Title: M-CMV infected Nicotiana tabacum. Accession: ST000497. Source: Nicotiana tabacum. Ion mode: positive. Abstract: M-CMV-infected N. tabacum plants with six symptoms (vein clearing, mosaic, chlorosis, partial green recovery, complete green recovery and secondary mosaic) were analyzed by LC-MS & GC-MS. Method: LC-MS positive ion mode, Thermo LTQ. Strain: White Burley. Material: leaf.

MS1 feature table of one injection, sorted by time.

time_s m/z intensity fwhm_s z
375 768.4 2.3e5 5 1
375 681.6 8.0e4 4 -
376 682.4 1.3e5 4 1
377 780.7 2.1e5 3 1
377 904.2 1.6e5 14 1
377 914.5 1.3e5 10 1
377 790.5 1.2e5 14 -
377 698.4 8.1e4 2 -
378 96.0 3.7e5 2 -
378 186.9 8.4e4 8 -
379 198.9 1.2e5 14 -
380 96.7 2.7e6 14 -
380 93.0 1.0e5 12 -
380 205.1 8.2e4 18 1
381 95.6 2.4e5 18 -
383 97.8 1.0e5 16 -
383 195.8 2.9e5 23 1
386 105.9 8.2e4 15 -
388 304.1 1.3e5 40 1
389 198.0 1.3e5 26 -
